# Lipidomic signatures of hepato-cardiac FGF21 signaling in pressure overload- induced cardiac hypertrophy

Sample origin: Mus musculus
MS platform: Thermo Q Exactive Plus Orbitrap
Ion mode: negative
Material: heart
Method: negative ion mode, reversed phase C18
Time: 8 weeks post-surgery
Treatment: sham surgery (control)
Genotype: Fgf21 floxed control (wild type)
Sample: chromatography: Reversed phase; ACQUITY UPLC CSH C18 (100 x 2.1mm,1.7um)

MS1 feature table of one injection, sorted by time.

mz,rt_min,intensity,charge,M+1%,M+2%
245.0040,7.45,5.7e4,-,-,-
233.0038,7.47,9.9e4,-,-,-
304.8660,7.47,9.6e4,-,-,-
222.9993,7.47,6.9e4,-,-,-
813.5493,7.49,2.1e5,1,27,-
259.9010,7.49,7.1e4,-,-,-
166.0861,7.49,6.7e4,-,-,-
253.1193,7.49,6.4e4,-,-,-
334.8555,7.50,3.2e5,-,-,-
766.5296,7.50,3.1e5,-,-,-
248.8256,7.50,3.0e5,-,-,-
333.8566,7.50,2.5e5,-,-,-
258.9008,7.50,2.4e5,-,-,-
330.8575,7.50,2.0e5,-,-,-
804.5562,7.50,1.6e5,-,-,-
216.8531,7.50,1.4e5,-,-,-
198.8635,7.50,1.4e5,-,-,-
243.9057,7.50,1.4e5,-,-,-
332.8559,7.50,1.4e5,-,-,-
1207.7696,7.50,1.1e5,1,75,-
226.9942,7.50,6.5e4,-,-,-
293.1797,7.50,6.0e4,-,-,-
257.0049,7.50,5.8e4,-,-,-
201.8581,7.52,3.5e5,-,-,-
326.1881,7.52,2.4e5,-,-,-
243.9529,7.52,7.7e4,-,-,-
241.8251,7.52,6.7e4,-,-,-
202.9928,7.52,6.5e4,-,-,-
268.9855,7.52,6.0e4,-,-,-
335.8566,7.53,1.8e5,-,-,-
183.9162,7.53,1.2e5,-,-,-
897.4597,7.53,7.9e4,-,-,-
218.1292,7.53,6.5e4,-,-,-
913.4537,7.53,6.2e4,-,-,-
864.4499,7.53,6.1e4,-,-,-
198.9034,7.55,1.4e5,-,-,-
217.8776,7.55,9.0e4,-,-,-
160.9726,7.55,6.5e4,-,-,-
220.9836,7.55,6.4e4,-,-,-
245.8946,7.56,2.4e5,-,-,-
752.5250,7.56,7.2e4,-,-,-
176.8583,7.56,6.6e4,-,-,-
228.9052,7.56,5.8e4,-,-,-
338.8579,7.57,1.6e5,-,-,-
227.9066,7.57,1.0e5,-,-,-
274.8960,7.57,6.7e4,-,-,-
215.8453,7.57,6.6e4,-,-,-
212.9101,7.59,1.0e5,-,-,-
202.8563,7.59,9.2e4,-,-,-
373.0110,7.59,8.7e4,-,-,-
359.8461,7.59,8.2e4,-,-,-
214.9930,7.59,6.6e4,-,-,-
235.1448,7.59,6.5e4,-,-,-
767.5450,7.60,1.3e5,-,-,-
298.1564,7.60,1.1e5,-,-,-
219.1132,7.60,1.0e5,-,-,-
229.0088,7.60,8.0e4,-,-,-
308.9978,7.60,7.6e4,-,-,-
827.5649,7.60,7.2e4,-,-,-
183.8551,7.60,6.5e4,-,-,-
778.5608,7.61,2.4e5,-,-,-
800.5484,7.61,1.3e5,-,-,-
161.8882,7.61,7.5e4,-,-,-
347.0138,7.61,7.3e4,-,-,-
262.9950,7.64,7.8e4,-,-,-
273.0168,7.64,7.7e4,-,-,-
368.9995,7.64,6.0e4,-,-,-
763.6043,7.65,1.1e5,-,-,-
300.9918,7.65,5.9e4,-,-,-
841.6058,7.65,5.8e4,-,-,-
319.0024,7.65,5.8e4,-,-,-
342.8556,7.66,9.5e4,-,-,-
913.5821,7.66,8.4e4,1,59,-
742.6329,7.66,8.4e4,-,-,-
341.8578,7.66,7.5e4,-,-,-
241.0101,7.67,1.0e5,-,-,-
219.0043,7.67,6.3e4,-,-,-
431.0158,7.67,6.2e4,-,-,-
519.0271,7.67,6.1e4,-,-,-
591.0474,7.67,5.8e4,-,-,-
842.5922,7.68,8.3e4,-,-,-
451.0390,7.68,8.2e4,-,-,-
188.9970,7.68,7.9e4,-,-,-
154.9913,7.68,6.5e4,-,-,-
203.9401,7.70,2.5e5,-,-,-
469.0295,7.70,8.2e4,-,-,-
643.0405,7.70,7.5e4,-,-,-
575.0525,7.70,7.0e4,-,-,-
611.0340,7.70,6.9e4,-,-,-
395.0154,7.70,6.3e4,-,-,-
1027.5224,7.71,3.2e5,-,-,-
896.5858,7.71,2.1e5,-,-,-
1026.5234,7.71,1.9e5,-,-,-
579.0276,7.71,7.1e4,-,-,-
465.0178,7.71,6.8e4,-,-,-
303.0071,7.71,6.8e4,-,-,-
180.8893,7.71,6.4e4,-,-,-
459.0277,7.71,6.0e4,-,-,-
543.0465,7.71,5.9e4,-,-,-
206.9416,7.73,3.0e5,-,-,-
224.8796,7.73,2.3e5,-,-,-
405.0172,7.73,1.0e5,-,-,-
864.6128,7.73,9.8e4,1,57,-
206.9717,7.73,9.0e4,-,-,-
356.9994,7.73,7.8e4,-,-,-
232.9294,7.73,7.8e4,-,-,-
511.0396,7.73,7.7e4,-,-,-
171.0188,7.73,6.6e4,-,-,-
471.0085,7.73,5.8e4,-,-,-
993.5735,7.74,2.1e5,-,-,-
160.8849,7.74,2.1e5,-,-,-
870.4460,7.74,1.6e5,-,-,-
175.8875,7.74,1.4e5,-,-,-
243.0772,7.74,1.3e5,-,-,-
274.9956,7.74,8.4e4,-,-,-
235.1084,7.74,8.3e4,-,-,-
377.0247,7.74,7.9e4,-,-,-
621.0379,7.74,7.6e4,-,-,-
177.8878,7.74,6.4e4,-,-,-
235.9304,7.74,6.3e4,-,-,-
483.0087,7.74,6.1e4,-,-,-
639.0655,7.74,6.0e4,-,-,-
221.8780,7.76,2.1e5,-,-,-
234.9289,7.76,1.6e5,-,-,-
236.9298,7.76,1.6e5,-,-,-
218.8771,7.76,1.6e5,-,-,-
489.0378,7.76,6.2e4,-,-,-
263.0133,7.76,6.0e4,-,-,-
192.8894,7.77,3.7e5,-,-,-
219.8778,7.77,3.5e5,-,-,-
155.8857,7.77,3.5e5,-,-,-
220.8767,7.77,3.2e5,-,-,-
157.8840,7.77,2.7e5,-,-,-
819.5526,7.77,2.5e5,-,-,-
871.4457,7.77,1.6e5,1,55,-
180.9722,7.77,1.5e5,-,-,-
900.3935,7.77,1.2e5,-,-,-
323.0136,7.77,1.1e5,-,-,-
204.9883,7.77,1.1e5,-,-,-
238.9317,7.77,9.3e4,-,-,-
877.7390,7.77,8.3e4,-,-,-
385.0310,7.77,6.6e4,-,-,-
895.5820,7.78,3.8e5,-,-,-
992.5691,7.78,3.5e5,-,-,-
163.8863,7.78,2.6e5,-,-,-
216.8788,7.78,2.5e5,-,-,-
1028.5234,7.78,2.2e5,-,-,-
387.0268,7.78,1.2e5,-,-,-
487.0197,7.78,1.2e5,-,-,-
176.8864,7.78,1.0e5,-,-,-
154.9728,7.78,9.4e4,-,-,-
231.0044,7.78,8.5e4,-,-,-
547.0213,7.78,8.0e4,-,-,-
707.0529,7.78,5.7e4,-,-,-
186.8869,7.80,3.5e5,-,-,-
822.4395,7.80,2.4e5,1,57,-
946.5806,7.80,2.2e5,1,63,-
233.9302,7.80,1.3e5,-,-,-
715.5705,7.80,1.1e5,-,-,-
339.0081,7.80,9.0e4,-,-,-
625.0497,7.80,8.2e4,-,-,-
513.0189,7.80,7.5e4,-,-,-
413.0056,7.80,5.8e4,-,-,-
250.9945,7.81,1.1e5,-,-,-
283.2640,7.81,1.1e5,-,-,-
172.8885,7.81,1.0e5,-,-,-
994.5743,7.81,9.8e4,-,-,-
838.4332,7.81,8.2e4,-,-,-
178.8872,7.82,1.7e5,-,-,-
583.0396,7.82,9.6e4,-,-,-
499.0204,7.82,7.0e4,-,-,-
300.9917,7.82,6.6e4,-,-,-
559.0212,7.82,5.8e4,-,-,-
355.0019,7.84,8.8e4,-,-,-
447.0276,7.84,8.7e4,-,-,-
257.0049,7.84,6.5e4,-,-,-
234.9995,7.85,8.8e4,-,-,-
529.0307,7.85,7.8e4,-,-,-
551.0333,7.85,7.5e4,-,-,-
483.0086,7.85,7.4e4,-,-,-
587.0528,7.85,6.4e4,-,-,-
391.0025,7.85,6.0e4,-,-,-
214.9930,7.87,9.9e4,-,-,-
283.0011,7.87,9.8e4,-,-,-
230.9311,7.87,9.8e4,-,-,-
703.0417,7.87,7.2e4,-,-,-
222.9994,7.87,7.0e4,-,-,-
645.0570,7.87,6.1e4,-,-,-
719.5264,7.87,5.9e4,-,-,-
897.5903,7.87,5.8e4,-,-,-
200.9391,7.88,2.7e5,-,-,-
766.5397,7.88,2.5e5,1,56,-
848.4543,7.88,2.1e5,1,74,-
898.4600,7.88,1.2e5,-,-,-
864.4504,7.88,1.1e5,-,-,-
926.4103,7.88,8.5e4,-,-,-
802.5611,7.88,8.5e4,-,-,-
924.4104,7.88,8.0e4,-,-,-
235.9304,7.88,7.0e4,-,-,-
230.9870,7.88,6.3e4,-,-,-
163.8875,7.89,1.6e5,-,-,-
896.4597,7.89,1.3e5,-,-,-
495.0082,7.89,6.9e4,-,-,-
505.0117,7.89,6.4e4,-,-,-
573.0366,7.89,6.4e4,-,-,-
897.4583,7.92,1.8e5,-,-,-
182.9864,7.92,8.0e4,-,-,-
593.0435,7.92,6.4e4,-,-,-
1482.0902,7.93,1.0e5,1,76,-
273.0167,7.93,8.6e4,-,-,-
226.9941,7.93,8.3e4,-,-,-
403.0217,7.93,7.1e4,-,-,-
180.8893,7.93,6.4e4,-,-,-
459.0275,7.93,6.0e4,-,-,-
609.0185,7.93,5.9e4,-,-,-
718.5406,7.95,2.2e5,1,41,-
385.0113,7.95,7.4e4,-,-,-
321.0178,7.95,6.5e4,-,-,-
172.0967,7.96,3.2e5,1,15,-
159.9776,7.96,6.6e4,-,-,-
219.0043,7.96,6.4e4,-,-,-
377.0249,7.96,6.3e4,-,-,-
563.0334,7.96,5.8e4,-,-,-
833.7590,7.97,3.8e5,-,-,-
850.5972,7.97,1.3e5,-,-,-
837.5857,7.97,1.0e5,-,-,-
325.1806,7.97,9.0e4,-,-,-
230.9873,7.97,6.7e4,-,-,-
892.5384,7.98,1.3e5,1,67,-
796.5515,7.98,6.5e4,-,-,-
267.0062,7.98,6.3e4,-,-,-
268.9855,7.98,6.1e4,-,-,-
927.4911,8.00,1.4e5,1,69,-
832.7522,8.00,1.2e5,-,-,-
926.4925,8.00,1.1e5,-,-,-
768.5322,8.00,8.7e4,-,-,-
371.0151,8.00,8.0e4,-,-,-
224.9965,8.00,6.0e4,-,-,-
836.5816,8.01,2.1e5,-,-,-
851.6015,8.01,7.7e4,-,-,-
860.5910,8.02,2.3e5,-,-,-
342.8555,8.02,1.4e5,-,-,-
341.8577,8.02,1.0e5,-,-,-
742.6324,8.02,8.5e4,-,-,-
340.8598,8.02,7.8e4,-,-,-
846.5485,8.02,7.7e4,-,-,-
601.0306,8.02,7.4e4,-,-,-
812.5820,8.02,7.4e4,-,-,-
433.0486,8.02,5.8e4,-,-,-
814.5979,8.03,1.9e5,1,57,-
844.5959,8.03,9.1e4,-,-,-
369.0361,8.03,8.3e4,-,-,-
166.0861,8.03,7.1e4,-,-,-
176.9969,8.03,6.2e4,-,-,-
212.9972,8.04,8.1e4,-,-,-
368.9995,8.04,6.8e4,-,-,-
209.0034,8.04,6.7e4,-,-,-
537.0179,8.04,6.3e4,-,-,-
200.9392,8.05,2.4e5,-,-,-
763.6041,8.05,1.2e5,-,-,-
421.0122,8.05,5.8e4,-,-,-
186.9978,8.07,1.3e5,-,-,-
923.4742,8.07,6.9e4,-,-,-
679.0584,8.07,5.9e4,-,-,-
291.0073,8.08,1.2e5,-,-,-
221.1289,8.08,1.1e5,-,-,-
279.1715,8.08,9.6e4,-,-,-
479.0337,8.08,8.5e4,-,-,-
337.0296,8.08,8.0e4,-,-,-
629.0247,8.08,7.3e4,-,-,-
437.0234,8.08,7.2e4,-,-,-
435.0275,8.08,6.9e4,-,-,-
391.0024,8.08,6.5e4,-,-,-
515.0149,8.08,6.2e4,-,-,-
633.0368,8.08,6.2e4,-,-,-
455.0143,8.08,6.2e4,-,-,-
527.0346,8.08,6.1e4,-,-,-
332.9984,8.08,6.0e4,-,-,-
859.5880,8.09,3.8e5,-,-,-
186.1125,8.09,1.4e5,-,-,-
839.6191,8.09,1.2e5,-,-,-
373.0107,8.09,1.0e5,-,-,-
356.9992,8.09,8.0e4,-,-,-
533.0425,8.09,7.0e4,-,-,-
451.0026,8.09,6.0e4,-,-,-
505.0113,8.09,6.0e4,-,-,-
164.9957,8.09,5.9e4,-,-,-
838.5610,8.11,1.9e5,1,53,-
162.9976,8.11,7.8e4,-,-,-
245.0041,8.11,7.5e4,-,-,-
483.0087,8.11,7.4e4,-,-,-
218.1292,8.11,6.6e4,-,-,-
159.0551,8.11,6.1e4,-,-,-
207.0042,8.11,6.1e4,-,-,-
615.0460,8.11,6.0e4,-,-,-
308.9981,8.11,5.9e4,-,-,-
162.8871,8.12,9.9e4,-,-,-
202.9928,8.12,8.3e4,-,-,-
419.0330,8.12,8.2e4,-,-,-
867.5959,8.12,6.3e4,-,-,-
166.8899,8.12,5.9e4,-,-,-
163.9123,8.14,6.5e4,-,-,-
156.0653,8.14,6.1e4,-,-,-
847.4423,8.15,9.1e4,1,50,-
365.0246,8.15,7.1e4,-,-,-
850.5611,8.16,2.0e5,-,-,-
919.5577,8.16,1.4e5,-,-,-
866.5925,8.16,1.0e5,-,-,-
433.0118,8.16,7.4e4,-,-,-
477.0379,8.16,6.2e4,-,-,-
255.2328,8.16,5.8e4,-,-,-
822.5701,8.17,1.2e5,-,-,-
154.9913,8.17,6.8e4,-,-,-
863.5657,8.17,6.4e4,-,-,-
509.0242,8.17,5.9e4,-,-,-
309.1745,8.17,5.7e4,-,-,-
172.0967,8.18,3.6e5,1,10,-
953.5064,8.18,3.0e5,1,52,23
872.5645,8.18,1.4e5,1,56,-
164.8879,8.18,1.3e5,-,-,-
1458.0910,8.18,9.5e4,1,76,-
842.5924,8.18,7.5e4,-,-,-
397.0310,8.18,7.4e4,-,-,-
798.4401,8.18,6.6e4,-,-,-
341.0041,8.19,8.7e4,-,-,-
161.8882,8.19,8.5e4,-,-,-
238.9319,8.19,6.3e4,-,-,-
821.5668,8.21,2.5e5,-,-,-
301.0117,8.21,6.3e4,-,-,-
545.0426,8.21,6.0e4,-,-,-
744.5564,8.22,3.8e5,1,54,-
918.5545,8.22,2.1e5,-,-,-
824.5820,8.22,7.4e4,-,-,-
281.2487,8.22,6.9e4,-,-,-
501.0364,8.22,6.7e4,-,-,-
920.5598,8.22,6.1e4,-,-,-
818.5708,8.23,2.5e5,1,58,-
728.5243,8.23,2.3e5,1,45,-
952.5075,8.23,1.7e5,-,-,-
192.9884,8.23,9.0e4,-,-,-
219.0043,8.23,8.0e4,-,-,-
413.0061,8.23,6.2e4,-,-,-
909.4590,8.25,1.1e5,1,60,-
827.6290,8.26,1.1e5,1,68,-
307.0021,8.26,5.9e4,-,-,-
219.1132,8.27,9.9e4,-,-,-
862.5967,8.27,6.9e4,-,-,-
367.0037,8.27,6.5e4,-,-,-
178.8572,8.28,9.4e4,-,-,-
333.0183,8.28,8.5e4,-,-,-
171.0188,8.28,7.5e4,-,-,-
840.6221,8.28,7.2e4,-,-,-
212.9970,8.28,6.5e4,-,-,-
579.0646,8.28,6.2e4,-,-,-
481.0130,8.28,6.1e4,-,-,-
599.5010,8.29,2.3e5,1,47,-
843.5932,8.29,1.7e5,-,-,-
545.0258,8.29,8.1e4,-,-,-
597.0186,8.29,7.0e4,-,-,-
679.0593,8.29,6.7e4,-,-,-
295.0011,8.29,6.1e4,-,-,-
176.0706,8.29,6.1e4,-,-,-
696.4883,8.30,9.4e4,-,-,-
381.0201,8.30,7.8e4,-,-,-
937.4116,8.30,7.8e4,1,78,-
401.0060,8.30,6.0e4,-,-,-
860.4547,8.32,2.0e5,1,72,-
176.8580,8.32,1.1e5,-,-,-
511.0397,8.32,8.9e4,-,-,-
941.4724,8.32,8.8e4,-,-,-
262.9949,8.32,7.4e4,-,-,-
519.0266,8.32,6.4e4,-,-,-
289.0115,8.32,6.4e4,-,-,-
709.6473,8.32,6.3e4,-,-,-
557.0257,8.32,6.0e4,-,-,-
235.1448,8.32,6.0e4,-,-,-
864.6126,8.32,5.8e4,-,-,-
210.8476,8.33,1.1e5,-,-,-
244.8228,8.33,8.1e4,-,-,-
242.9055,8.33,8.0e4,-,-,-
336.8560,8.33,8.0e4,-,-,-
265.0105,8.33,7.4e4,-,-,-
389.0061,8.33,6.9e4,-,-,-
936.4100,8.33,6.5e4,-,-,-
336.9933,8.33,6.5e4,-,-,-
160.9726,8.33,6.3e4,-,-,-
645.0571,8.33,6.0e4,-,-,-
673.0509,8.33,5.8e4,-,-,-
182.8555,8.34,1.3e5,-,-,-
214.8507,8.34,8.8e4,-,-,-
240.8248,8.34,6.3e4,-,-,-
331.0218,8.34,6.2e4,-,-,-
174.8597,8.35,1.9e5,-,-,-
1003.5214,8.35,1.3e5,-,-,-
871.5827,8.35,1.3e5,-,-,-
230.9881,8.35,8.9e4,-,-,-
475.0218,8.35,6.8e4,-,-,-
747.6158,8.35,6.0e4,-,-,-
177.8588,8.36,3.6e5,-,-,-
178.8576,8.36,2.9e5,-,-,-
